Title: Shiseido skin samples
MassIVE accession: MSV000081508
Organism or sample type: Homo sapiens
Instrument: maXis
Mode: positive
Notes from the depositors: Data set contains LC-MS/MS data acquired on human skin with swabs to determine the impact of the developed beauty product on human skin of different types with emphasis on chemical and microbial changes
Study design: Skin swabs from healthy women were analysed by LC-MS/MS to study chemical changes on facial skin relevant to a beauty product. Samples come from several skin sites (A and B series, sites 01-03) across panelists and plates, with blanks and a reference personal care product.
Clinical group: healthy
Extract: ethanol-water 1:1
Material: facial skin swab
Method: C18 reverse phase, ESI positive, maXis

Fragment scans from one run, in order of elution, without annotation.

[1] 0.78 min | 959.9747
strong (>30%): 959.9659
medium (5-30%): 750.0204 783.9313 800.3568 844.6063
weak (<5%): 957.9872

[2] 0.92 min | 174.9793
strong (>30%): 174.9822
medium (5-30%): 78.9950 87.0462 106.9881 131.0684 157.9775 165.0098
weak (<5%): 141.9396

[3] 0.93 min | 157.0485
strong (>30%): 102.9754 110.0989 115.9726 143.0310 157.0478
medium (5-30%): 101.9494

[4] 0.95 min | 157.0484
strong (>30%): 138.9941 157.0480
medium (5-30%): 84.9592 133.9765

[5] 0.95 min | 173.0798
strong (>30%): 173.0803
medium (5-30%): 114.0902 124.9746 130.0409 150.0144 155.0812 156.9666

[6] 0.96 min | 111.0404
strong (>30%): 87.0043 97.0290 99.5315
medium (5-30%): 81.5192 87.5040 90.5253 98.5108 99.6928 108.5369

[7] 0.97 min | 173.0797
strong (>30%): 173.0783
medium (5-30%): 132.1123 133.9786 153.9703 156.9694

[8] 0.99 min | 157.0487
strong (>30%): 138.9878 157.0499
medium (5-30%): 133.9774 134.9363

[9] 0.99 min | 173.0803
strong (>30%): 173.0790
medium (5-30%): 155.1086 156.9612

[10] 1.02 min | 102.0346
strong (>30%): 84.9570 84.9736 97.0267 97.9907

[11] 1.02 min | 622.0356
strong (>30%): 622.0346
medium (5-30%): 185.9809 245.9439 337.1086 359.2760 396.8367 410.8702 413.4147 433.2915 455.9807 475.8186 477.9799 539.9995
weak (<5%): 210.9167 395.9724 425.7178 476.0003 518.6764 520.0156

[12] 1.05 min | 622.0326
strong (>30%): 622.0332
medium (5-30%): 243.9434 246.9213 247.9464 267.9444 289.8710 289.9434 290.9314 305.9654 348.9482 350.8770 351.9706 415.9644 419.6998 467.8983 469.0728 476.0075 508.9164 516.8145 532.9260 539.9927 576.1292
weak (<5%): 349.9639 403.4026 555.9139 584.7883

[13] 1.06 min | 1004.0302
strong (>30%): 943.9987
medium (5-30%): 82.9442 84.0846 651.7894 910.6218 922.0402 943.9043 944.9874 946.0239
weak (<5%): 922.9953

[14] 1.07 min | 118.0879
strong (>30%): 118.0875
medium (5-30%): 85.0821 101.0621 102.0695

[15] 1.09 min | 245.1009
strong (>30%): 180.9821 245.1018
medium (5-30%): 207.1445 222.9424 243.2346

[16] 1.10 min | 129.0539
strong (>30%): 129.0522
medium (5-30%): 113.9614

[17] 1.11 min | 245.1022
strong (>30%): 245.0998
medium (5-30%): 137.1058 198.9536 228.9617 243.1873

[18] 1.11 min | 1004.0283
strong (>30%): 943.9977 945.0019
medium (5-30%): 454.9323 692.6646 769.9721 787.7367 854.1415 923.6102 924.5907 945.6042 945.9874 949.0950
weak (<5%): 509.9087 624.5282 697.1495 886.7471 933.0570 943.3572 948.5746

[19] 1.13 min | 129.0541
strong (>30%): 83.0708 129.0502
medium (5-30%): 112.0049

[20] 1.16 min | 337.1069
strong (>30%): 337.1037
medium (5-30%): 95.0863 277.1559 281.0108 291.1646 312.2390
weak (<5%): 260.7386

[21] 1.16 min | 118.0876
strong (>30%): 118.0854
medium (5-30%): 115.8096

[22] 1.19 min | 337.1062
strong (>30%): 337.1026
medium (5-30%): 131.0764 189.0647 259.1003 298.8903 319.2929 335.2366
weak (<5%): 300.9042

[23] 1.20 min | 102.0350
strong (>30%): 84.9594
medium (5-30%): 89.0273 97.0299

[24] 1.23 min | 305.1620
strong (>30%): 116.9778 163.0350 200.0301 226.9401 236.9111 248.9348 260.9143 263.8938 277.0298 286.9466 303.1192
medium (5-30%): 191.0208

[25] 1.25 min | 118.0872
strong (>30%): 118.0868
medium (5-30%): 117.9781 118.2982
weak (<5%): 118.3932

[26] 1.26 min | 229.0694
strong (>30%): 229.0669
medium (5-30%): 183.1217 205.0104 211.0064

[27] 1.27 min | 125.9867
strong (>30%): 99.0023 117.0241
medium (5-30%): 99.0399

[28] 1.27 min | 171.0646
strong (>30%): 152.9522 171.0665
medium (5-30%): 107.9592 133.9799 148.0260 153.0204

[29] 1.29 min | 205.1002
strong (>30%): 188.0710 189.0767 205.0977
medium (5-30%): 146.0585 152.9507 159.1025 163.9208 167.9129 188.1115
weak (<5%): 131.9709 144.0782 189.1464 197.0187

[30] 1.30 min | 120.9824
strong (>30%): 84.9590 102.9721 120.9815
medium (5-30%): 87.9390

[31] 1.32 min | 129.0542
strong (>30%): 129.0510
medium (5-30%): 118.5139

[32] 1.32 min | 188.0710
strong (>30%): 116.0007 146.0580 162.0055 188.0679
medium (5-30%): 129.0506 134.9436 146.9967 170.0610 170.9637 185.9605

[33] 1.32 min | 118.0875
strong (>30%): 118.0860
medium (5-30%): 117.0343 118.0369

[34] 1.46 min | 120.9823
strong (>30%): 84.9605 102.9707
medium (5-30%): 104.0085 120.9816

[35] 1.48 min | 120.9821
strong (>30%): 84.9612 97.0286 102.9704 120.9841

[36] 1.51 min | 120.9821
strong (>30%): 84.9589 102.9696 120.9824
medium (5-30%): 85.1166

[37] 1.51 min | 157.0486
strong (>30%): 120.9810 124.9742 133.9807 143.9791 157.0481
medium (5-30%): 96.0405 106.9647 139.9989 142.9873 145.9964

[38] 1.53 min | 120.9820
strong (>30%): 84.9627 102.9706 120.9781
medium (5-30%): 100.0367 118.0364

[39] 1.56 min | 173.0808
strong (>30%): 173.0770
medium (5-30%): 124.9752 133.9804 157.0856

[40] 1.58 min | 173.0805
strong (>30%): 139.0733 142.9864 150.0134 164.9661 167.9700
medium (5-30%): 87.0427 138.9641

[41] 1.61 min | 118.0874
strong (>30%): 118.0863
weak (<5%): 104.5619

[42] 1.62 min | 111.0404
strong (>30%): 88.0232 97.0281 100.0324
medium (5-30%): 79.0174 87.0038

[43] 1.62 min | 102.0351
strong (>30%): 84.9622 88.0253 97.0281

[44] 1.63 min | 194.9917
strong (>30%): 176.9833 179.0867 194.9928
medium (5-30%): 166.9857 176.9593 177.0510 188.9704 193.0482

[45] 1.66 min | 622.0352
strong (>30%): 191.9625 232.9214 245.9428 249.9104 254.9286 290.9325 291.9402 308.9444 312.9240 339.1431 410.8421 417.9580 439.9917 463.1630 475.9878 477.8356 521.2554 540.0093 558.0024 560.7986 599.7614
medium (5-30%): 349.9631 386.9008 485.7064

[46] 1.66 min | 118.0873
strong (>30%): 118.0862

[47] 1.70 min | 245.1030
strong (>30%): 245.1022
medium (5-30%): 123.1236 170.9660
weak (<5%): 225.9128

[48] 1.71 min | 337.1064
strong (>30%): 337.1038
medium (5-30%): 194.9506 237.1561 249.1041 268.9455 274.0443 290.8633 294.2013 308.9072 312.0647 320.2899 329.1845 335.1555

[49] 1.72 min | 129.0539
strong (>30%): 129.0534
medium (5-30%): 105.5413

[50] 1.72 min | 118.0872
strong (>30%): 118.0872
medium (5-30%): 80.9909

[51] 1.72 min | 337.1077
strong (>30%): 254.8758 337.1038
medium (5-30%): 290.8979 290.9729 292.2443 304.9123 308.9081 320.8816 330.8962 335.1685
weak (<5%): 333.3521
